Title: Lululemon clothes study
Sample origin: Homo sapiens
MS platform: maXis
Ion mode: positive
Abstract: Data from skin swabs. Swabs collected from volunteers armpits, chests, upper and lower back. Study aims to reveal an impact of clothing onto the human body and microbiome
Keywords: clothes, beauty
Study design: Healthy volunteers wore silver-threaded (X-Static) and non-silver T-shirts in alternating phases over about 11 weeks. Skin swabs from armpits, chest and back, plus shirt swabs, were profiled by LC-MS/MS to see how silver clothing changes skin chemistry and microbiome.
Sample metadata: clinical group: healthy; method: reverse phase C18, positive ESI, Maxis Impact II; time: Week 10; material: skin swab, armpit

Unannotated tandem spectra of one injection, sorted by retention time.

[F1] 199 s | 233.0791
peak_list <- data.frame(mz = c(86.097, 120.070, 169.121, 171.100, 179.140, 197.122, 214.139, 215.098, 217.069, 217.102, 217.148, 218.114, 233.080),
  i = c(97, 87, 76, 83, 105, 79, 36, 155, 58, 180, 79, 108, 999))

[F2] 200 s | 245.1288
peak_list <- data.frame(mz = c(109.099, 121.095, 125.090, 143.102, 153.080, 153.125, 163.110, 175.089, 181.118, 186.088, 191.104, 209.115, 209.155, 211.167, 217.068, 227.048, 227.087, 227.126, 228.156, 229.144, 230.107, 245.130),
  i = c(159, 169, 135, 116, 135, 130, 101, 125, 154, 111, 111, 265, 111, 169, 101, 125, 111, 439, 106, 145, 116, 999))

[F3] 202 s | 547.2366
peak_list <- data.frame(mz = c(115.075, 117.071, 120.995, 129.100, 138.025, 151.062, 163.113, 177.025, 179.081, 181.123, 215.031, 227.120, 247.053, 272.140, 274.148, 305.143, 307.124, 337.073, 338.238, 394.117, 522.729, 547.236),
  i = c(213, 233, 253, 206, 280, 220, 213, 226, 206, 206, 213, 246, 220, 240, 406, 213, 306, 213, 240, 253, 280, 999))

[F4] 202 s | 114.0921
peak_list <- data.frame(mz = c(114.057, 114.091, 114.125),
  i = c(159, 999, 170))

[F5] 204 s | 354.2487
peak_list <- data.frame(mz = c(85.065, 95.069, 103.078, 103.093, 107.056, 108.078, 122.071, 124.999, 129.090, 130.047, 133.090, 147.079, 147.103, 188.110, 191.126, 235.152, 238.114, 249.135, 281.143, 337.219, 352.220, 354.248),
  i = c(190, 173, 703, 240, 173, 212, 173, 179, 262, 190, 229, 179, 553, 190, 190, 273, 206, 201, 179, 413, 240, 999))

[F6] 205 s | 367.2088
peak_list <- data.frame(mz = c(97.068, 143.102, 149.098, 167.071, 169.049, 184.077, 208.994, 211.093, 251.124, 251.158, 252.129, 253.139, 272.068, 276.127, 321.183, 340.157, 348.211, 349.146, 349.202, 365.191, 365.225, 367.209),
  i = c(124, 124, 136, 173, 128, 223, 124, 136, 442, 136, 132, 165, 132, 140, 128, 140, 178, 140, 219, 198, 128, 999))

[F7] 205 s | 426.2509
peak_list <- data.frame(mz = c(119.088, 120.048, 147.084, 159.101, 187.116, 203.040, 205.103, 205.123, 227.120, 235.088, 238.114, 239.134, 251.092, 253.125, 261.118, 268.092, 307.191, 340.192, 408.696, 409.278, 424.267, 426.250),
  i = c(212, 188, 194, 165, 206, 176, 235, 165, 188, 194, 212, 165, 188, 259, 170, 194, 176, 212, 176, 182, 217, 999))

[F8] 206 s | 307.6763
peak_list <- data.frame(mz = c(83.048, 85.010, 85.029, 133.064, 155.107, 155.993, 157.093, 162.024, 167.053, 170.117, 180.072, 191.059, 191.100, 196.133, 199.115, 209.067, 216.136, 254.129, 256.139, 299.126, 306.146, 307.678),
  i = c(462, 462, 626, 462, 805, 507, 447, 581, 462, 626, 537, 701, 596, 611, 999, 656, 552, 477, 477, 507, 611, 522))

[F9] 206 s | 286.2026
peak_list <- data.frame(mz = c(85.028, 97.101, 117.090, 122.024, 131.053, 135.115, 144.109, 161.135, 177.088, 178.092, 213.093, 213.165, 225.134, 227.122, 229.087, 229.147, 243.184, 247.087, 268.157, 269.164, 269.190, 286.203),
  i = c(151, 160, 105, 96, 92, 133, 114, 96, 105, 99, 89, 154, 96, 136, 92, 89, 108, 108, 102, 99, 111, 999))

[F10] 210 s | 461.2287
peak_list <- data.frame(mz = c(115.078, 128.113, 133.085, 143.047, 155.142, 178.089, 184.073, 188.070, 201.054, 201.087, 202.058, 216.060, 239.100, 316.120, 332.150, 402.151, 443.211, 447.403, 449.169, 458.699, 459.220, 461.227),
  i = c(120, 111, 91, 94, 104, 111, 117, 120, 722, 94, 137, 124, 94, 127, 117, 172, 98, 101, 101, 130, 296, 999))

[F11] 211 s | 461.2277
peak_list <- data.frame(mz = c(129.014, 151.042, 171.061, 195.047, 199.107, 201.056, 245.141, 247.062, 255.172, 283.160, 299.157, 339.162, 352.153, 363.159, 405.193, 443.253, 444.161, 444.207, 445.129, 459.222, 459.348, 461.233),
  i = c(87, 82, 85, 79, 76, 156, 150, 106, 79, 90, 101, 82, 82, 85, 79, 96, 87, 101, 96, 999, 90, 205))

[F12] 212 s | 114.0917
peak_list <- data.frame(mz = c(79.566, 114.092),
  i = c(112, 999))

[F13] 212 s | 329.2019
peak_list <- data.frame(mz = c(92.978, 109.102, 112.081, 121.063, 130.044, 133.092, 135.082, 136.047, 159.101, 168.115, 169.121, 203.177, 219.089, 221.054, 243.078, 246.146, 256.131, 291.195, 293.207, 312.201, 313.089, 327.180),
  i = c(549, 607, 549, 647, 725, 744, 647, 725, 607, 588, 999, 627, 607, 588, 568, 568, 607, 627, 549, 549, 862, 568))

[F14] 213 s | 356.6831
peak_list <- data.frame(mz = c(104.109, 106.106, 116.091, 125.006, 150.158, 155.103, 162.102, 179.021, 182.098, 184.075, 189.040, 192.122, 209.138, 231.111, 235.102, 238.141, 239.099, 254.173, 258.115, 300.134, 347.683, 356.688),
  i = c(999, 220, 240, 293, 226, 240, 226, 233, 233, 952, 240, 246, 240, 233, 226, 306, 233, 226, 386, 433, 226, 493))

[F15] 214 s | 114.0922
peak_list <- data.frame(mz = c(95.088, 114.092),
  i = c(125, 999))

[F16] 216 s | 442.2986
peak_list <- data.frame(mz = c(102.057, 133.053, 151.116, 170.121, 179.049, 182.123, 184.084, 189.032, 202.023, 202.088, 210.107, 230.135, 243.172, 262.159, 267.116, 270.084, 280.169, 281.137, 331.134, 389.203, 440.265, 442.299),
  i = c(124, 129, 153, 162, 137, 129, 124, 174, 141, 133, 149, 153, 149, 133, 137, 141, 129, 153, 999, 211, 133, 937))

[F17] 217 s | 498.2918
peak_list <- data.frame(mz = c(95.098, 133.132, 155.070, 173.082, 181.124, 184.073, 189.114, 217.107, 220.149, 223.066, 225.054, 233.160, 260.121, 261.137, 287.129, 287.156, 296.114, 306.163, 481.266, 481.272, 495.309, 498.291),
  i = c(169, 145, 251, 294, 174, 357, 183, 140, 150, 169, 174, 169, 140, 183, 145, 159, 150, 140, 285, 193, 246, 999))

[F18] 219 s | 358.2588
peak_list <- data.frame(mz = c(85.027, 97.067, 104.108, 105.084, 109.030, 135.118, 153.083, 155.016, 159.119, 161.089, 171.064, 184.076, 187.109, 229.120, 243.174, 258.178, 264.073, 295.209, 300.132, 339.176, 341.222, 358.260),
  i = c(105, 116, 210, 119, 105, 123, 112, 109, 112, 105, 112, 315, 119, 127, 116, 119, 188, 145, 152, 112, 105, 999))

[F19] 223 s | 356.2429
peak_list <- data.frame(mz = c(85.029, 99.081, 135.159, 149.135, 167.143, 173.165, 177.126, 179.050, 183.066, 183.104, 184.073, 189.133, 213.148, 237.144, 246.162, 258.113, 259.113, 268.170, 289.147, 348.185, 354.221, 356.242),
  i = c(68, 95, 68, 108, 116, 68, 68, 144, 66, 87, 190, 66, 131, 68, 68, 119, 76, 66, 93, 85, 112, 999))

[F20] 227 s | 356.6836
peak_list <- data.frame(mz = c(87.005, 99.045, 104.106, 130.051, 139.081, 146.007, 147.076, 147.118, 155.108, 162.020, 163.999, 165.077, 179.048, 184.075, 258.112, 259.157, 259.205, 277.107, 340.177, 348.683, 355.180, 356.688),
  i = c(133, 126, 999, 218, 120, 130, 247, 130, 133, 294, 114, 117, 240, 936, 202, 145, 168, 117, 114, 114, 117, 531))

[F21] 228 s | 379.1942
peak_list <- data.frame(mz = c(87.049, 93.072, 95.051, 107.080, 118.071, 139.050, 143.104, 149.127, 157.100, 161.131, 185.131, 195.117, 210.084, 215.180, 223.146, 281.228, 283.240, 299.243, 361.179, 361.242, 371.156, 379.195),
  i = c(362, 300, 292, 265, 318, 292, 300, 292, 265, 654, 256, 274, 256, 433, 327, 769, 256, 336, 274, 283, 274, 999))

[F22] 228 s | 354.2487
peak_list <- data.frame(mz = c(104.107, 109.101, 119.083, 125.061, 135.120, 147.100, 153.130, 162.022, 177.125, 178.131, 179.049, 179.145, 184.071, 202.097, 215.165, 255.213, 258.104, 279.161, 305.176, 339.143, 352.219, 354.246),
  i = c(891, 323, 372, 343, 999, 509, 450, 783, 333, 313, 509, 441, 930, 313, 313, 353, 588, 343, 343, 313, 431, 833))

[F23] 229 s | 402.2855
peak_list <- data.frame(mz = c(85.030, 95.094, 99.081, 107.087, 121.101, 144.105, 145.049, 147.119, 163.149, 181.158, 205.159, 213.112, 224.167, 225.149, 226.179, 227.164, 231.128, 367.227, 375.094, 387.230, 400.269, 402.284),
  i = c(58, 29, 39, 48, 41, 57, 77, 44, 64, 48, 33, 78, 34, 34, 30, 29, 31, 30, 28, 32, 37, 999))

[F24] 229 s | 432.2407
peak_list <- data.frame(mz = c(135.118, 153.093, 165.054, 195.136, 198.155, 213.102, 240.110, 252.134, 253.185, 260.156, 275.187, 277.130, 282.145, 286.104, 357.144, 359.210, 365.137, 369.192, 400.200, 430.270, 430.320, 432.239),
  i = c(450, 430, 400, 300, 390, 300, 519, 310, 340, 360, 330, 340, 370, 310, 310, 310, 310, 310, 310, 320, 310, 999))

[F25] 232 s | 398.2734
peak_list <- data.frame(mz = c(91.056, 103.077, 104.082, 117.097, 147.099, 149.134, 161.114, 171.123, 175.084, 175.095, 177.120, 191.071, 191.138, 201.132, 209.086, 217.105, 237.151, 241.160, 253.197, 267.158, 271.096, 364.190),
  i = c(507, 999, 492, 507, 784, 538, 523, 876, 569, 600, 492, 569, 492, 538, 676, 492, 799, 569, 507, 507, 523, 492))

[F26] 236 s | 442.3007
peak_list <- data.frame(mz = c(85.036, 95.088, 103.075, 104.079, 147.100, 149.098, 165.138, 191.126, 231.185, 249.186, 267.192, 271.195, 283.109, 311.158, 341.222, 352.189, 405.200, 409.227, 422.285, 427.230, 440.141, 442.301),
  i = c(91, 108, 342, 106, 143, 100, 94, 103, 97, 168, 208, 94, 94, 91, 123, 100, 100, 94, 91, 108, 94, 999))

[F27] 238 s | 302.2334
peak_list <- data.frame(mz = c(85.014, 85.029, 105.074, 114.084, 137.054, 138.063, 141.082, 146.052, 170.096, 183.069, 185.060, 187.076, 191.074, 214.267, 217.086, 239.169, 243.158, 245.072, 253.093, 253.229, 288.125, 302.235),
  i = c(170, 184, 142, 312, 177, 149, 234, 248, 184, 241, 198, 184, 184, 142, 198, 184, 149, 170, 234, 191, 241, 999))

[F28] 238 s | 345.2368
peak_list <- data.frame(mz = c(81.072, 95.084, 105.038, 112.070, 137.134, 141.103, 173.080, 175.077, 179.146, 180.056, 192.074, 193.119, 195.134, 249.182, 292.195, 309.168, 309.205, 310.160, 327.266, 329.184, 343.222, 345.234),
  i = c(616, 649, 466, 450, 599, 583, 616, 483, 782, 549, 516, 549, 483, 450, 599, 450, 899, 616, 466, 583, 999, 483))

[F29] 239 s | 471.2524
peak_list <- data.frame(mz = c(111.083, 125.059, 153.093, 163.110, 173.131, 179.146, 189.033, 196.133, 207.139, 218.164, 254.136, 275.203, 293.213, 357.148, 357.251, 358.149, 359.158, 368.233, 436.248, 436.298, 454.207, 471.252),
  i = c(140, 118, 171, 221, 123, 123, 327, 176, 148, 95, 101, 330, 269, 940, 112, 243, 98, 140, 104, 104, 98, 999))

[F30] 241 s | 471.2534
peak_list <- data.frame(mz = c(97.069, 99.085, 103.078, 125.094, 133.086, 147.082, 147.101, 179.050, 183.091, 189.037, 199.101, 209.138, 213.003, 223.021, 236.121, 245.150, 254.114, 293.213, 357.153, 358.145, 371.282, 471.248),
  i = c(322, 315, 503, 252, 629, 362, 362, 307, 299, 464, 291, 260, 260, 244, 291, 330, 322, 417, 999, 401, 275, 913))
